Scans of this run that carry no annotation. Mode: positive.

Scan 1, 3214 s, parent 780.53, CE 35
mz INTENSITY
523.40 100
459.11 83
771.51 80
722.26 76
469.48 75
720.86 73
489.09 73
660.60 64
457.74 58
763.45 57
309.00 57
664.29 57
572.17 54
498.08 50

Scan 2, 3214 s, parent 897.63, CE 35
mz INTENSITY
605.20 100
533.31 52
759.39 43
633.43 21
606.43 21
467.07 19
735.65 18
505.30 16
783.37 11
669.46 10
837.61 9
713.12 9
839.78 9
879.06 8

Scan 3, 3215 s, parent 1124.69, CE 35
mz INTENSITY
1066.59 100
1065.61 56
1106.61 26
1105.62 13
995.63 7
994.55 5
1038.60 4
1096.62 4

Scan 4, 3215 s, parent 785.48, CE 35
mz INTENSITY
493.23 100
533.23 51

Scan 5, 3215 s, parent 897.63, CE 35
mz INTENSITY
605.30 100
533.27 74
759.44 24
669.33 20
505.12 16
573.41 15
467.19 14
633.25 13
606.37 10
641.04 9
741.56 9
879.24 8
813.50 8
829.44 7

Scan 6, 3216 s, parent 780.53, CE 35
mz INTENSITY
720.40 100
459.12 95
721.31 87
660.52 73
497.45 65
453.24 50
395.37 46
523.39 43
762.41 38
621.10 36
468.24 34
613.21 33
604.52 32
446.76 31

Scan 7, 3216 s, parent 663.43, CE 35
mz INTENSITY
607.18 100
551.18 62
371.15 60
315.29 41
495.36 7

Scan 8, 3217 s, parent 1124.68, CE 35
mz INTENSITY
1066.47 100
1106.66 20
995.60 6
1105.95 4
1096.54 4
1038.64 3

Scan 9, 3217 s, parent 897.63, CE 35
mz INTENSITY
605.33 100
533.34 42
467.13 18
641.31 16
759.47 12
606.31 10
865.26 10
505.05 10
633.40 9
879.71 8
669.63 7
878.90 6
681.04 6
573.46 5

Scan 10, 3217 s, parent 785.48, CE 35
mz INTENSITY
493.24 100
533.25 46

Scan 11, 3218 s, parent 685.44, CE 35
mz INTENSITY
667.48 100
334.30 73
587.73 66
553.05 61
388.41 50
309.58 49
666.67 49
657.40 46
317.65 37
609.30 35
450.98 34
476.12 33
313.33 29
415.49 28

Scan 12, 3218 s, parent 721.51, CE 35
mz INTENSITY
622.29 100
623.44 65
704.43 56
401.37 47
513.28 39
429.24 35
702.97 28
523.34 23
525.47 18
661.38 16
703.69 16
457.25 14
563.43 14
366.14 14

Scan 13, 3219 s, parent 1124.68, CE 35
mz INTENSITY
1066.56 100
1065.57 57
1106.58 27
1105.58 12
995.62 7
994.57 5
1038.60 4

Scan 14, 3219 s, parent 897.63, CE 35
mz INTENSITY
605.31 100
533.19 43
759.28 23
467.28 19
606.42 13
573.16 13
505.29 11
669.59 11
879.41 9
811.79 6
641.59 5
798.99 5
760.29 5
633.41 5

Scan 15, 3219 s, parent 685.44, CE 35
mz INTENSITY
374.43 100
599.11 69
573.52 56
389.52 52
666.95 49
313.30 47
656.81 47
653.48 47
655.25 46
667.57 46
635.41 42
429.23 35
649.27 35
517.41 33

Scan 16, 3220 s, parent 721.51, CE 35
mz INTENSITY
704.30 100
513.31 77
523.35 51
366.12 44
623.18 35
401.35 35
429.26 32
497.23 30
622.31 25
338.40 21
703.50 18
626.17 18
583.49 16
496.35 15

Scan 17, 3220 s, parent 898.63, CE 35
mz INTENSITY
881.44 100
601.53 70
599.42 69
605.26 30
606.30 22
863.47 14
533.25 13
534.29 12
603.52 9
669.38 7
760.47 6
641.62 5
813.54 5
511.31 4

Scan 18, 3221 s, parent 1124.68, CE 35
mz INTENSITY
1066.57 100
1106.58 22
1065.56 19
995.65 6
1105.77 5
1096.63 4

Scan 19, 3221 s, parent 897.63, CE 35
mz INTENSITY
605.22 100
533.37 37
759.40 19
573.19 8
879.37 8
741.62 7
467.24 7
669.31 7
606.17 6
641.40 5
735.54 5
534.31 4
837.69 4
614.61 4

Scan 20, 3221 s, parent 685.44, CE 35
mz INTENSITY
334.58 100
340.81 93
657.34 91
389.00 89
391.22 84
667.38 82
365.35 81
652.55 77
459.41 66
640.51 64
638.64 54
417.34 54
308.06 53
627.20 53

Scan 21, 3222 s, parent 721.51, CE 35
mz INTENSITY
704.35 100
366.19 86
401.22 85
513.41 69
523.27 50
457.18 48
373.12 46
429.28 37
583.14 34
371.31 33
677.72 31
332.18 29
703.27 26
622.41 25

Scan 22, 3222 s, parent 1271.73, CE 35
mz INTENSITY
1157.68 100
666.28 92
913.11 53
1075.39 47
1129.22 44
834.12 40
1209.58 38
523.31 36
1183.76 31
990.51 28
993.00 27
989.79 26
1148.25 24
373.05 21

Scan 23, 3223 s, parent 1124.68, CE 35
mz INTENSITY
1066.61 100
1106.63 24
1065.71 22
995.56 8
1105.87 6
1096.66 4

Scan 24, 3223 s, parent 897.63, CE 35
mz INTENSITY
605.35 100
533.23 50
759.36 20
467.41 17
573.41 15
669.41 11
641.36 11
865.54 11
606.24 10
633.25 8
534.03 7
709.23 7
504.99 7
760.49 6

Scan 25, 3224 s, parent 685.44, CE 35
mz INTENSITY
666.32 100
653.10 81
667.07 79
607.12 69
344.86 57
638.26 52
685.53 43
639.08 41
334.11 40
411.25 40
611.31 37
443.26 35
375.62 31
349.09 30

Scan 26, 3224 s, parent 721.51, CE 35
mz INTENSITY
429.25 100
366.44 70
373.17 67
401.40 65
513.23 59
523.27 56
457.21 48
703.96 35
525.37 33
510.70 32
704.63 32
702.72 30
583.33 27
584.29 24

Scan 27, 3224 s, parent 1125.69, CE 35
mz INTENSITY
1067.67 100
1107.59 28
1066.79 24
996.60 6
1039.61 5
1097.67 5
1106.84 4

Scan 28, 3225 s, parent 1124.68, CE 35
mz INTENSITY
1066.58 100
1106.68 24
1065.73 21
995.62 7
1106.06 6
1038.62 4
1096.61 3

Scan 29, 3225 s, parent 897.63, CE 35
mz INTENSITY
605.25 100
533.29 29
573.35 27
759.50 21
467.25 15
641.40 13
709.55 11
669.37 9
829.26 7
879.59 6
633.38 6
865.33 6
781.31 5
559.41 5

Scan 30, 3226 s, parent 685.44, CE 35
mz INTENSITY
653.26 100
476.11 48
635.39 27
591.58 25
667.49 24
428.35 19
365.32 16
627.01 15
404.43 15
301.30 14
629.14 12
570.39 11
535.43 11
624.29 10

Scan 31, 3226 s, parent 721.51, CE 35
mz INTENSITY
401.29 100
457.40 97
523.25 95
373.13 94
429.41 90
704.48 45
703.41 29
583.32 27
366.17 22
594.92 21
525.29 20
513.11 19
651.34 19
371.40 16

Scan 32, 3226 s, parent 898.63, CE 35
mz INTENSITY
881.60 100
599.40 85
601.35 84
880.86 17
606.39 15
863.40 14
760.33 12
534.30 11
533.23 10
813.54 8
605.21 7
641.61 7
669.37 7
507.42 6

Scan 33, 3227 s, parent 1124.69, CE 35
mz INTENSITY
1066.62 100
1106.50 28
1065.75 17
995.58 7
1096.60 4
1038.56 4

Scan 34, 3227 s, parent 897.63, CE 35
mz INTENSITY
605.35 100
533.25 50
573.30 35
759.40 29
709.42 22
669.54 16
879.37 16
641.40 12
541.31 10
615.56 9
534.24 9
724.95 9
725.56 8
741.40 8

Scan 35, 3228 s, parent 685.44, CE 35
mz INTENSITY
652.86 100
475.47 94
635.23 85
685.20 77
653.50 73
650.89 46
667.10 28
476.21 21
417.27 21
624.27 17
446.41 16
358.30 15
571.26 14
427.31 14

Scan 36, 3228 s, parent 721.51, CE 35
mz INTENSITY
429.44 100
373.27 73
401.30 66
583.30 31
457.34 25
703.52 24
523.52 21
522.64 19
513.52 19
525.42 16
704.52 14
623.40 13
646.16 12
626.44 12

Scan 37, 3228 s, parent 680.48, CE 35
mz INTENSITY
662.32 100
351.29 83
663.04 60
424.19 58
332.11 51
652.55 46
240.21 43
387.28 41
423.31 39
468.52 31
369.02 31
596.32 31
625.49 31
549.19 28

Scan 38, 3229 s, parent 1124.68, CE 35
mz INTENSITY
1066.59 100
1065.57 41
1106.63 22
1105.72 11
995.68 5
994.69 5
1038.56 4
1096.62 4

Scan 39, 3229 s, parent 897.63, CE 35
mz INTENSITY
605.27 100
573.33 69
669.50 41
709.54 27
533.34 26
879.43 26
613.29 24
640.33 22
606.23 22
759.46 18
545.44 17
505.07 13
861.41 12
799.01 11

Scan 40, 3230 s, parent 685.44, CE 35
mz INTENSITY
667.42 100
403.61 40
472.04 38
313.18 36
374.03 32
331.34 30
428.33 28
585.47 26
389.04 25
429.84 24
262.46 24
273.40 23
476.34 21
622.26 20

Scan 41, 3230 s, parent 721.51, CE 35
mz INTENSITY
401.30 100
429.22 67
513.29 43
523.41 37
373.39 35
651.46 33
704.46 24
583.29 19
703.40 18
366.21 18
371.29 13
496.44 13
702.41 12
457.43 10

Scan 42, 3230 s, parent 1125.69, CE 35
mz INTENSITY
1067.57 100
1066.55 54
1107.59 28
1106.55 12
996.55 7
1039.62 4
1097.69 4
995.59 3

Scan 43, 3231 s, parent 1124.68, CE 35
mz INTENSITY
1066.58 100
1065.58 37
1106.59 24
1105.65 10
995.57 6
1038.62 4
994.76 4
1096.61 4

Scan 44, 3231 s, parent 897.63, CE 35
mz INTENSITY
605.25 100
573.43 65
533.28 58
759.24 29
669.51 26
641.56 21
879.74 19
839.58 18
709.29 15
603.28 14
575.49 14
609.47 13
829.29 12
709.91 12

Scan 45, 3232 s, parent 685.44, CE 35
mz INTENSITY
653.20 100
336.06 65
593.40 62
223.28 60
624.21 60
651.14 54
667.51 52
303.02 49
597.26 43
545.53 40
599.40 40
499.76 38
389.15 34
670.37 34

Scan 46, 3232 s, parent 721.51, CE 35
mz INTENSITY
401.30 100
429.30 95
523.34 90
583.26 59
373.18 58
513.43 53
457.22 47
704.43 38
371.13 23
584.27 20
581.39 17
366.42 16
361.17 14
663.31 13

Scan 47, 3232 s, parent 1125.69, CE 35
mz INTENSITY
1067.59 100
1066.59 57
1107.61 26
1106.62 11
996.61 7
995.73 5
1039.63 4
1097.63 3

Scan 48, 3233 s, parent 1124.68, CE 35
mz INTENSITY
1066.58 100
1106.59 25
1065.73 20
995.62 7
1105.82 4
1038.62 4
1096.58 4

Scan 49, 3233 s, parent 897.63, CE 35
mz INTENSITY
605.41 100
879.41 60
669.52 58
573.25 56
505.11 42
633.17 42
709.59 39
533.13 36
615.63 24
813.59 21
868.25 21
759.38 21
641.42 20
613.53 19

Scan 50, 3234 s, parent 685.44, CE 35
mz INTENSITY
653.34 100
667.36 63
476.35 55
616.10 27
349.26 27
685.07 27
347.20 25
635.09 24
373.20 22
649.30 21
475.42 21
624.00 20
441.35 18
599.36 18

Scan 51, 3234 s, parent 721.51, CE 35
mz INTENSITY
429.16 100
373.17 59
523.22 50
401.24 34
583.31 33
704.48 33
513.28 28
371.30 25
555.46 19
366.27 19
702.61 16
623.70 15
703.49 14
521.21 13

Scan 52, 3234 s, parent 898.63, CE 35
mz INTENSITY
601.37 100
881.64 99
599.42 81
605.31 24
881.01 21
813.37 11
863.67 11
606.55 8
603.57 7
574.17 7
710.29 7
767.34 7
760.37 6
534.04 6

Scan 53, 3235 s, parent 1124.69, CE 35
mz INTENSITY
1066.57 100
1065.64 39
1106.59 28
995.52 9
1105.58 7
1038.73 4
1096.77 4
994.48 3

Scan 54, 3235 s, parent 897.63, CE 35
mz INTENSITY
605.11 100
759.43 39
573.36 33
533.36 30
557.27 24
725.24 20
879.04 20
669.63 20
829.48 18
839.47 16
641.46 16
710.31 15
614.91 15
671.38 15

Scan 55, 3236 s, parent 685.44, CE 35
mz INTENSITY
320.20 100
316.22 69
667.43 56
441.42 51
497.18 49
597.30 43
623.20 37
670.61 35
685.06 31
372.24 30
648.96 29
380.11 27
289.55 25
349.41 25

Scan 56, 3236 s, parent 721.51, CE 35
mz INTENSITY
401.36 100
523.52 99
429.35 81
373.24 70
522.90 68
513.32 58
366.32 37
583.40 33
703.45 30
371.07 27
704.25 26
496.41 23
651.36 23
315.17 21

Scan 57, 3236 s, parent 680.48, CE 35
mz INTENSITY
351.18 100
293.22 64
352.14 40
519.50 37
569.30 28
662.54 28
525.38 24
482.99 21
596.26 15
540.44 15
623.37 14
395.08 14
625.76 14
625.13 14

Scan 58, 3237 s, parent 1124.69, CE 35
mz INTENSITY
1066.60 100
1065.60 60
1106.63 25
1105.61 14
995.62 6
994.67 5
1038.62 5
1096.73 4

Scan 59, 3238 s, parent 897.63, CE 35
mz INTENSITY
573.28 100
605.25 94
505.17 71
812.43 57
669.48 47
615.62 47
879.13 45
633.41 29
624.74 28
640.57 25
604.61 24
613.43 24
559.36 24
838.16 23

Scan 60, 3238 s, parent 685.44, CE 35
mz INTENSITY
667.53 100
653.26 93
671.32 88
584.61 87
635.07 64
335.19 46
586.90 43
616.37 40
433.13 39
647.35 35
476.30 34
666.41 32
554.75 30
652.02 28

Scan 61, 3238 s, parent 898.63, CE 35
mz INTENSITY
881.66 100
601.46 67
599.41 60
863.48 10
880.53 9
605.24 9
641.41 7
813.58 6
603.40 5
852.47 5
606.15 4
797.52 4
798.50 4
573.60 4

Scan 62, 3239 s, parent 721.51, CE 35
mz INTENSITY
523.39 100
429.35 90
704.60 64
513.17 56
373.19 51
583.51 34
366.24 28
315.25 25
439.13 23
361.19 18
413.31 17
595.32 16
469.47 16
609.42 14

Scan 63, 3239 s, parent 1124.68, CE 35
mz INTENSITY
1066.62 100
1106.67 23
1065.75 20
995.62 8
1096.57 4
1038.59 4
1105.92 4

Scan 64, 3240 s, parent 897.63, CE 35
mz INTENSITY
505.31 100
605.24 88
759.40 82
633.17 40
669.65 32
533.04 25
837.58 23
347.11 22
879.45 22
725.29 20
812.56 20
839.43 19
573.39 18
629.39 17

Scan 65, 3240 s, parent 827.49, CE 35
mz INTENSITY
809.39 100
519.23 51
729.46 13
549.22 12
331.10 8
531.25 6

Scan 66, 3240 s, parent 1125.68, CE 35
mz INTENSITY
1067.63 100
1066.76 47
1107.60 29
1106.63 9
996.62 7
1065.74 5
1039.56 5
995.57 4
1097.61 4

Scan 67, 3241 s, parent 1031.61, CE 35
mz INTENSITY
739.33 100
807.43 27

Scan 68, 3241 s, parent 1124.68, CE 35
mz INTENSITY
1066.61 100
1065.63 49
1106.64 27
1105.61 11
995.63 8
994.57 4
1038.63 4
1096.58 3

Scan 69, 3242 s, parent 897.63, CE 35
mz INTENSITY
605.23 100
533.21 69
505.10 53
759.35 51
709.44 48
573.46 46
633.29 38
839.60 37
615.54 36
669.48 35
641.50 32
879.28 24
541.46 21
812.36 17

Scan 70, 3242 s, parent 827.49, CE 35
mz INTENSITY
809.41 100
519.25 50
549.21 14
729.35 12
331.26 8
531.19 7
534.28 3

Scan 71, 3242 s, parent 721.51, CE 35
mz INTENSITY
523.27 100
513.43 43
704.12 43
373.18 37
439.23 33
429.26 18
366.04 14
583.46 12
609.31 12
412.99 11
591.54 11
525.23 10
232.26 8
702.41 8

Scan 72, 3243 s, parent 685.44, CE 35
mz INTENSITY
666.95 100
596.34 90
597.58 43
476.20 34
513.49 20
667.74 16
335.71 14
315.45 14
317.45 13
585.20 11
267.05 11
403.52 11
609.29 10
627.48 10

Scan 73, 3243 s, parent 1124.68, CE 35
mz INTENSITY
1066.64 100
1065.79 28
1106.62 25
1105.84 7
995.56 6
1038.68 5
1096.57 4

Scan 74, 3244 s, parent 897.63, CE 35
mz INTENSITY
605.37 100
505.22 77
573.24 54
633.38 45
879.48 44
559.47 39
812.36 37
669.64 36
759.55 33
799.31 25
865.64 18
533.16 18
606.61 18
839.77 17

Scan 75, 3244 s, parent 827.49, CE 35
mz INTENSITY
809.42 100
519.23 48
549.22 14
729.41 12
331.29 8
531.27 6

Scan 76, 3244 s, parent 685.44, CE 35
mz INTENSITY
667.41 100
666.22 94
596.27 93
597.30 45
668.18 33
661.46 31
629.38 26
347.48 23
655.39 23
372.38 22
500.45 20
540.23 20
552.09 17
334.97 17

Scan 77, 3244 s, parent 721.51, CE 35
mz INTENSITY
523.28 100
513.13 44
439.11 38
366.30 36
429.32 31
373.31 28
704.56 28
595.51 22
361.16 16
371.20 15
465.19 11
401.32 11
422.27 10
590.54 9

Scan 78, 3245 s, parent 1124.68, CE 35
mz INTENSITY
1066.62 100
1065.76 47
1106.62 25
1105.75 9
995.56 6
1038.65 4
994.58 4
1096.64 3

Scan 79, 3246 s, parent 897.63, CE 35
mz INTENSITY
505.24 100
605.37 84
812.47 74
559.50 51
879.34 48
641.38 37
633.45 34
669.40 30
534.57 28
808.81 20
759.16 19
579.35 18
837.83 18
697.61 18

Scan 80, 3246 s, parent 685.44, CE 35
mz INTENSITY
596.18 100
667.38 57
666.44 45
597.39 36
653.44 12
583.60 11
627.55 11
668.07 8
473.02 7
621.34 7
392.15 7
335.44 6
515.49 6
336.09 6

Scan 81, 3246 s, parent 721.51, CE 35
mz INTENSITY
513.38 100
523.27 95
366.17 70
439.26 61
704.39 53
373.23 37
496.26 32
626.27 30
431.23 24
702.56 20
429.12 18
609.24 15
457.36 14
498.38 12

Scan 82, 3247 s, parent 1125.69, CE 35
mz INTENSITY
1067.60 100
1066.61 70
1107.62 24
1106.60 15
995.68 7
996.58 5
1039.60 5
1097.58 3

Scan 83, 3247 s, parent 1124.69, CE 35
mz INTENSITY
1066.65 100
1065.79 27
1106.66 25
1105.99 8
995.66 7
1038.64 5
1096.59 4

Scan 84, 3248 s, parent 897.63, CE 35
mz INTENSITY
812.51 100
605.25 75
505.27 67
741.51 66
633.38 64
573.42 58
559.41 53
669.56 50
640.40 41
879.50 34
811.36 34
759.47 28
619.36 26
839.66 26

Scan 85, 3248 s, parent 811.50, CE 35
mz INTENSITY
519.24 100
533.30 50
736.64 21
680.13 11
737.51 6
788.06 4
722.77 3

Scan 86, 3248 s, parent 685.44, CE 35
mz INTENSITY
596.32 100
597.35 69
667.42 34
595.30 21
666.56 17
610.15 14
652.88 13
446.21 12
348.76 11
628.51 11
335.29 10
476.13 9
649.00 9
373.39 8

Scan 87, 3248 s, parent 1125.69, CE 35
mz INTENSITY
1067.64 100
1066.81 35
1107.63 29
996.60 8
1106.75 6
1097.59 5
1039.62 4
1065.87 4

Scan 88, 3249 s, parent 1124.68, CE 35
mz INTENSITY
1066.59 100
1065.59 46
1106.63 23
1105.74 12
995.54 6
1038.59 4
994.53 4
1096.67 3

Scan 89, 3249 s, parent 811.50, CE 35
mz INTENSITY
519.28 100
533.22 51
736.80 8
680.18 5
520.33 3

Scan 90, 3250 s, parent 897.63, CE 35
mz INTENSITY
605.25 100
812.56 70
573.40 61
759.42 36
811.93 35
559.40 29
505.30 28
640.11 27
533.25 26
669.52 24
878.54 21
813.47 20
599.56 19
633.40 17

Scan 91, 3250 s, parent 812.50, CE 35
mz INTENSITY
519.29 100
533.27 44
520.22 24
534.25 10
737.14 3

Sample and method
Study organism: Arabidopsis thaliana
Acquired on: LTQ-FT (Thermo Fisher Scientific)
Run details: tissue: leaf; organism: Arabidopsis thaliana; isolate: KDRI2022_SE20_AT0001; genotype: wild-type
Project: Arabidopsis thaliana leaf metabolite analysis for a software test
Accession: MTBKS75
